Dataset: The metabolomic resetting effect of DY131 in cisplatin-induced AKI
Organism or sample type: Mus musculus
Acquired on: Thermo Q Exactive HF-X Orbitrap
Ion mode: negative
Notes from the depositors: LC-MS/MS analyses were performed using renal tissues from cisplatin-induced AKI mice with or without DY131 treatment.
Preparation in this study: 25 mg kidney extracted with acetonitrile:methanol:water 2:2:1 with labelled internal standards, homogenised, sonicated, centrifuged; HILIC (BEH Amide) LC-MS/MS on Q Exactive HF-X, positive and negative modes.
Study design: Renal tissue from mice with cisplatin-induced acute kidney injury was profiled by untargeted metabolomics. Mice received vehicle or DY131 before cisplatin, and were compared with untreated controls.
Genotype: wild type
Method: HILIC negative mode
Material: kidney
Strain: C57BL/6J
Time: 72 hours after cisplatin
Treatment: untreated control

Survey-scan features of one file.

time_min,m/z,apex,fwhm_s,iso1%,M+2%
2.94,434.087,8.8e4,5,-,-
2.95,465.100,2.3e5,5,-,-
2.95,736.986,2.2e5,6,56,-
2.95,401.050,1.9e5,6,-,-
2.95,207.024,1.2e5,21,-,-
2.95,105.018,8.0e4,12,-,-
2.97,735.479,1.4e5,10,-,-
2.97,209.031,1.3e5,8,-,-
2.97,592.363,1.3e5,9,-,-
2.97,145.013,1.0e5,11,-,-
2.98,168.012,9.4e4,4,-,-
3.00,123.901,1.1e5,4,-,-
3.03,450.205,1.8e5,4,-,-
3.04,840.531,2.0e5,11,-,-
3.04,96.969,1.5e5,5,-,-
3.06,107.035,1.9e5,11,-,-
3.07,206.031,2.0e5,19,-,-
3.09,764.522,1.7e5,7,-,-
3.10,103.002,1.2e5,20,-,-
3.12,253.092,2.3e5,4,-,-
3.13,845.630,1.9e5,7,-,-
3.15,204.069,2.1e5,6,-,-
3.15,339.114,2.0e5,4,-,-
3.15,197.092,1.7e5,8,-,-
3.15,211.108,1.7e5,16,-,-
3.16,208.985,2.5e5,12,-,-
3.18,193.978,2.6e5,4,-,-
3.18,132.867,1.6e5,8,-,-
3.18,183.005,6.9e4,5,-,-
3.21,236.092,2.5e5,5,-,-
3.21,214.020,1.8e5,5,-,-
3.21,259.999,1.2e5,4,-,-
3.21,847.644,1.1e5,5,-,-
3.21,846.633,8.3e4,5,-,-
3.21,178.050,6.7e4,7,-,-
3.22,168.913,1.5e5,7,-,-
3.22,71.013,1.1e5,5,-,-
3.22,248.092,6.4e4,13,-,-
3.22,188.019,5.1e4,11,-,-
3.24,137.939,2.5e5,5,-,-
3.24,311.168,1.9e5,17,-,-
3.24,142.068,1.8e5,4,-,-
3.24,149.044,1.8e5,13,-,-
3.24,78.958,8.2e4,10,-,-
3.25,331.139,1.5e5,5,-,-
3.25,114.018,1.5e5,10,-,-
3.25,616.362,1.3e5,5,104,-
3.25,143.107,8.5e4,22,-,-
3.25,145.013,7.9e4,12,-,-
3.25,293.175,6.2e4,10,-,-
3.27,155.982,1.4e5,7,-,-
3.27,169.061,8.8e4,11,-,-
3.27,122.023,6.6e4,7,-,-
3.27,157.979,6.2e4,4,-,-
3.28,240.034,1.9e5,8,-,-
3.28,254.139,1.6e5,8,-,-
3.28,552.273,1.3e5,4,-,-
3.28,157.122,1.0e5,7,-,-
3.28,125.034,4.8e4,9,-,-
3.30,687.543,2.3e5,7,-,-
3.30,365.120,2.2e5,8,-,-
3.30,197.056,2.2e5,18,-,-
3.30,605.371,1.6e5,5,84,-
3.30,325.184,1.5e5,16,-,-
3.30,156.990,1.4e5,5,-,-
3.30,342.094,1.2e5,8,-,-
3.30,297.152,1.0e5,16,-,-
3.30,163.983,8.5e4,9,-,-
3.30,80.964,6.4e4,17,-,-
3.30,83.024,5.8e4,8,-,-
3.30,154.036,4.8e4,8,-,-
3.30,290.051,4.3e4,6,-,-
3.31,798.575,2.2e5,6,50,-
3.31,735.521,2.0e5,9,58,-
3.31,244.154,1.9e5,4,-,-
3.31,159.029,1.4e5,9,-,-
3.31,251.078,1.4e5,5,-,-
3.31,210.023,1.3e5,13,-,-
3.31,266.994,1.2e5,5,-,-
3.31,233.078,1.2e5,7,-,-
3.31,84.008,1.1e5,24,-,-
3.31,191.012,9.4e4,11,-,-
3.31,86.023,8.5e4,11,-,-
3.31,295.024,8.2e4,8,-,-
3.31,133.013,6.4e4,5,-,-
3.33,110.035,2.2e5,5,-,-
3.33,85.028,1.7e5,22,-,-
3.33,97.757,1.1e5,11,-,-
3.33,174.991,1.0e5,24,-,-
3.33,88.003,9.9e4,13,-,-
3.33,147.029,8.5e4,24,-,-
3.33,187.097,5.6e4,7,-,-
3.33,306.057,5.3e4,11,-,-
3.34,218.006,1.1e5,14,-,-
3.34,685.529,1.1e5,5,-,-
3.34,75.008,8.2e4,26,-,-
3.34,688.546,8.1e4,7,-,-
3.34,166.993,6.9e4,17,-,-
3.34,291.083,5.8e4,6,-,-
3.34,73.028,4.0e4,5,-,-
3.36,281.248,2.1e5,5,-,-
3.36,356.219,1.3e5,5,-,-
3.37,161.045,1.0e5,12,-,-
3.37,194.012,7.6e4,9,-,-
3.39,279.232,2.0e5,5,-,-
3.39,102.018,1.3e5,15,-,-
3.39,124.006,8.3e4,13,-,-
3.40,300.039,2.5e5,6,-,-
3.40,159.065,1.8e5,7,-,-
3.40,843.659,1.5e5,4,-,-
3.40,131.993,1.1e5,19,-,-
3.40,116.034,9.9e4,63,-,-
3.40,462.175,8.4e4,5,-,-
3.40,109.990,8.2e4,7,-,-
3.40,142.050,6.9e4,6,-,-
3.40,256.235,5.4e4,11,-,-
3.42,195.009,1.7e5,4,-,-
3.42,246.043,1.5e5,4,-,-
3.42,239.039,1.1e5,5,-,-
3.43,859.603,2.5e5,5,61,-
3.43,164.057,1.6e5,5,-,-
3.43,273.028,1.3e5,4,-,-
3.43,164.996,9.0e4,10,-,-
3.45,179.037,1.0e5,16,-,-
3.45,125.899,4.7e4,9,-,-
3.46,906.636,1.4e5,4,-,-
3.46,274.069,1.0e5,4,-,-
3.46,203.022,7.9e4,13,-,-
3.46,105.018,7.7e4,23,-,-
3.46,253.092,5.7e4,11,-,-
3.46,94.029,5.5e4,29,-,-
3.48,186.076,2.3e5,5,-,-
3.48,892.616,1.9e5,4,-,-
3.48,137.034,1.2e5,14,-,-
3.48,374.175,5.6e4,4,-,-
3.49,735.521,2.0e5,5,51,-
3.49,764.556,1.9e5,6,-,-
3.49,798.575,1.9e5,5,39,-
3.49,373.150,7.8e4,4,-,-
3.49,191.012,4.2e4,5,-,-
3.51,151.060,1.3e5,37,-,-
3.51,256.013,1.0e5,6,-,-
3.52,918.614,6.2e4,4,-,-
3.54,228.123,1.7e5,6,-,-
3.54,552.310,1.5e5,4,-,-
3.54,283.987,1.1e5,4,-,-
3.54,227.128,1.0e5,8,-,-
3.55,245.093,2.5e5,4,-,-
3.55,528.309,2.0e5,3,-,-
3.55,148.039,1.1e5,14,-,-
3.55,356.098,5.1e4,5,-,-
3.57,869.554,2.6e5,4,-,-
3.57,114.935,2.2e5,23,-,-
3.57,199.037,2.0e5,5,-,-
3.57,156.990,1.2e5,7,-,-
3.57,167.034,6.2e4,7,-,-
3.57,125.034,5.8e4,17,-,-
3.58,138.018,1.9e5,14,-,-
3.58,506.325,1.7e5,4,-,-
3.58,188.092,1.5e5,3,-,-
3.58,262.093,1.4e5,6,-,-
3.58,538.351,1.2e5,6,-,-
3.58,854.496,1.0e5,5,-,-
3.58,293.175,6.0e4,21,-,-
3.60,130.086,2.2e5,4,-,-
3.60,464.314,1.7e5,5,-,-
3.60,166.050,9.4e4,74,-,-
3.60,127.014,6.1e4,33,-,-
3.61,504.310,2.4e5,3,-,-
3.61,296.100,5.6e4,4,-,-
3.63,462.298,2.4e5,5,-,-
3.63,855.502,9.9e4,5,-,-
3.63,309.170,9.1e4,17,-,-
3.63,182.081,7.6e4,3,-,-
3.63,206.154,6.7e4,24,-,-
3.63,169.061,5.4e4,20,-,-
3.63,103.980,4.1e4,5,-,-
3.63,164.034,3.5e4,10,-,-
3.64,832.513,2.1e5,5,-,-
3.64,303.232,6.7e4,11,-,-
3.66,781.504,2.4e5,6,-,-
3.66,257.114,1.5e5,4,-,-
3.66,142.050,1.1e5,5,-,-
3.66,85.003,1.1e5,16,-,-
3.66,596.392,8.3e4,4,-,-
3.66,146.023,5.9e4,13,-,-
3.66,202.025,3.8e4,5,-,-
3.67,283.264,1.5e5,17,26,-
3.67,621.387,1.3e5,5,-,-
3.67,244.082,3.9e4,10,-,-
3.69,833.519,2.5e5,7,-,-
3.69,102.026,1.4e5,31,-,-
3.69,240.098,3.9e4,14,-,-
3.69,221.066,3.9e4,12,-,-
3.69,200.092,3.5e4,14,-,-
3.70,242.139,1.7e5,4,-,-
3.70,110.035,1.0e5,20,-,-
3.70,130.086,8.1e4,19,-,-
3.70,133.049,4.1e4,13,-,-
3.72,504.309,2.0e5,4,-,-
3.72,179.037,5.0e4,13,-,-
3.72,154.050,3.0e4,9,-,-
3.73,788.544,2.6e5,6,43,-
3.73,243.135,2.1e5,4,-,-
3.73,566.382,1.7e5,4,-,-
3.73,758.498,1.6e5,5,38,-
3.73,596.356,1.1e5,4,-,-
3.73,105.018,4.1e4,11,-,-
3.75,146.027,2.5e5,5,-,-
3.75,214.107,1.7e5,10,-,-
3.75,760.512,1.4e5,6,-,-
3.75,182.012,1.1e5,3,-,-
3.75,183.076,8.0e4,8,-,-
3.75,253.092,3.8e4,12,-,-
3.76,180.027,6.2e4,15,-,-
3.76,191.979,5.6e4,12,-,-
3.76,211.108,2.9e4,7,-,-
3.76,236.004,2.7e4,8,-,-
3.78,84.044,1.6e5,4,-,-
3.78,275.023,1.3e5,6,-,-
3.78,390.169,4.5e4,3,-,-
3.78,158.909,3.3e4,11,-,-
3.78,186.076,2.5e4,6,-,-
3.79,189.112,1.8e5,3,-,-
3.79,254.114,8.1e4,7,-,-
3.79,132.867,4.3e4,7,-,-
3.81,476.278,2.3e5,5,-,-
3.81,297.097,2.2e5,4,-,-
3.81,148.006,1.8e5,4,-,-
3.81,152.034,1.2e5,24,-,-
3.81,149.968,7.3e4,17,-,-
3.81,138.952,2.8e4,8,-,-
3.81,253.217,2.7e4,9,-,-
3.81,196.001,2.3e4,8,-,-
3.82,112.039,2.1e5,7,-,-
3.82,156.990,1.6e5,13,-,-
3.82,103.980,4.9e4,9,-,-
3.82,227.201,1.8e4,7,-,-
3.84,450.262,6.4e4,4,-,-
3.86,197.042,1.1e5,6,-,-
3.86,174.991,4.7e4,12,-,-
3.86,226.996,4.0e4,9,-,-
3.86,134.893,3.5e4,5,-,-
3.86,91.029,2.9e4,10,-,-
3.86,80.964,2.6e4,5,-,-
3.86,284.125,2.3e4,4,-,-
3.87,438.299,9.1e4,4,-,-
3.87,170.023,2.4e4,6,-,-
3.89,273.127,1.8e5,4,-,-
3.89,223.081,4.4e4,5,-,-
3.92,210.016,2.3e5,7,-,-
3.92,389.939,1.8e5,6,-,-
3.92,85.028,1.4e5,13,-,-
3.93,108.019,2.1e5,5,-,-
3.93,171.102,1.0e5,35,-,-
3.93,124.039,8.3e4,31,-,-
3.95,186.112,2.6e5,5,-,-
3.95,126.030,1.1e5,12,-,-
3.96,131.993,2.3e5,4,-,-
3.96,138.018,2.0e5,143,-,-
3.96,105.978,1.8e5,26,-,-
3.96,114.001,9.8e4,66,-,-
3.98,157.122,1.3e5,74,-,-
4.04,247.013,1.7e5,7,-,-
4.05,211.081,1.6e5,4,-,-
4.05,241.092,1.2e5,3,-,-
4.05,249.078,1.1e5,3,-,-
4.05,79.956,9.6e4,37,-,-
4.08,160.910,3.0e4,15,-,-
4.10,159.029,3.4e4,32,-,-
4.12,130.086,8.6e4,13,-,-
4.12,137.023,5.7e4,15,-,-
4.15,188.092,1.8e5,3,-,-
4.15,164.034,2.5e4,34,-,-
4.16,99.007,9.5e4,56,-,-
4.16,109.051,8.0e4,41,-,-
4.18,197.092,1.2e5,20,-,-
4.18,250.144,2.0e4,12,-,-
4.19,133.015,1.1e5,9,-,-
4.19,110.035,7.7e4,29,-,-
4.19,451.089,4.3e4,5,-,-
4.19,461.249,3.7e4,4,-,-
4.19,260.088,3.7e4,4,-,-
4.19,469.100,2.8e4,7,-,-
4.21,119.975,1.3e5,26,-,-
4.21,308.077,1.2e5,6,-,-
4.21,302.055,1.0e5,4,-,-
4.21,296.073,8.7e4,6,-,-
4.21,113.034,7.5e4,5,-,-
4.21,254.015,5.9e4,13,-,-
4.21,158.117,5.3e4,5,-,-
4.21,143.070,4.9e4,18,-,-
4.21,103.980,3.6e4,30,-,-
4.22,73.028,6.2e4,28,-,-
4.22,923.504,4.2e4,4,-,-
4.22,177.039,3.9e4,9,-,-
4.22,172.957,3.6e4,40,-,-
4.22,301.157,2.9e4,8,-,-
4.22,247.013,2.9e4,4,-,-
4.22,202.071,2.8e4,4,-,-
4.22,207.050,2.2e4,13,-,-
4.24,177.979,7.4e4,32,-,-
4.24,363.000,1.7e4,5,-,-
4.25,229.144,7.8e4,7,-,-
4.25,176.987,4.4e4,15,-,-
4.25,204.052,3.6e4,9,-,-
4.25,253.217,3.5e4,13,-,-
4.25,236.004,1.8e4,13,-,-
4.27,167.012,1.3e5,3,-,-
4.27,290.001,4.0e4,13,-,-
4.27,387.202,3.9e4,7,-,-
4.27,211.108,2.6e4,18,-,-
4.29,206.154,4.2e4,68,-,-
4.29,191.978,4.0e4,33,-,-
4.29,199.071,3.4e4,13,-,-
4.29,303.233,2.2e4,34,-,-
4.29,93.033,2.1e4,27,-,-
4.29,280.236,1.9e4,6,-,-
4.30,146.965,2.3e5,19,-,-
4.30,102.026,1.2e5,29,-,-
4.30,194.045,6.7e4,4,-,-
4.30,218.006,6.2e4,21,-,-
4.30,149.045,2.0e4,19,-,-
4.32,220.064,9.1e4,3,-,-
4.32,190.036,2.5e4,36,-,-
4.32,140.045,2.3e4,8,-,-
4.32,241.217,2.1e4,32,-,-
4.33,568.268,1.3e5,5,30,-
4.33,202.025,4.1e4,8,-,-
4.35,242.077,2.0e5,5,-,-
4.35,129.029,1.3e5,5,-,-
4.35,86.024,6.5e4,10,-,-
4.35,224.051,2.4e4,23,-,-
4.35,134.893,2.3e4,7,-,-
4.36,174.076,1.1e5,5,-,-
4.36,116.034,7.6e4,10,-,-
4.38,643.287,2.2e5,5,34,-
4.38,185.081,2.5e4,16,-,-
4.38,282.251,2.4e4,22,-,-
4.38,165.054,2.3e4,30,-,-
4.39,322.949,1.6e5,5,-,-
4.39,324.946,1.5e5,4,-,-
4.39,319.139,1.3e5,5,-,-
4.39,177.033,1.2e5,6,-,-
4.39,200.092,8.7e4,20,-,-
4.39,153.029,6.4e4,7,-,-
4.39,132.867,6.1e4,20,-,-
4.39,306.057,5.0e4,5,-,-
4.39,226.996,4.2e4,21,-,-
4.39,256.093,3.6e4,8,-,-
4.39,182.081,2.0e4,18,-,-
4.39,205.028,1.6e4,5,-,-
4.39,209.045,1.6e4,7,-,-
4.39,167.118,1.3e4,7,-,-
4.39,136.862,1.3e4,9,-,-
4.41,186.076,7.0e4,11,-,-
4.41,167.012,4.5e4,5,-,-
4.41,325.183,2.7e4,32,-,-
4.41,235.181,1.5e4,26,-,-
4.43,621.304,1.5e5,5,-,-
4.43,96.959,1.4e5,29,-,-
4.43,152.034,1.2e5,95,-,-
4.43,254.114,1.1e5,12,-,-
4.43,113.023,6.1e4,8,-,-
4.43,202.071,4.3e4,7,-,-
4.43,146.023,4.2e4,38,-,-
4.43,311.169,3.9e4,32,-,-
4.43,172.097,3.1e4,19,-,-
4.44,116.933,1.8e5,75,-,-
4.44,94.979,9.3e4,43,-,-
4.44,95.951,8.0e4,33,-,-
4.44,74.024,3.3e4,16,-,-
4.44,263.088,1.9e4,10,-,-
4.44,236.104,1.8e4,10,-,-
4.46,230.996,1.1e5,7,-,-
4.46,188.055,2.3e4,4,-,-
4.47,595.287,6.8e4,4,-,-
4.47,179.037,4.5e4,20,-,-
4.47,437.267,2.6e4,4,-,-
4.47,82.029,2.0e4,9,-,-
4.47,265.075,1.3e4,17,-,-
4.49,238.021,8.5e4,4,-,-
4.49,126.018,7.5e4,8,-,-
4.49,429.082,3.2e4,7,-,-
4.49,212.067,3.0e4,20,-,-
4.49,293.176,2.5e4,17,-,-
4.49,284.267,2.1e4,7,-,-
4.50,206.048,2.4e5,5,8,-
4.50,144.029,8.6e4,10,-,-
4.50,86.006,6.4e4,12,-,-
4.50,134.864,2.8e4,10,-,-
4.50,219.175,1.7e4,11,-,-
4.50,108.044,1.4e4,9,-,-
4.52,88.039,2.6e5,11,-,-
4.52,278.088,1.7e5,7,-,-
4.52,314.064,1.5e5,7,-,-
4.52,260.077,6.7e4,8,-,-
4.52,316.062,6.3e4,8,-,-
4.52,270.109,4.2e4,8,-,-
4.52,185.081,2.9e4,11,-,-
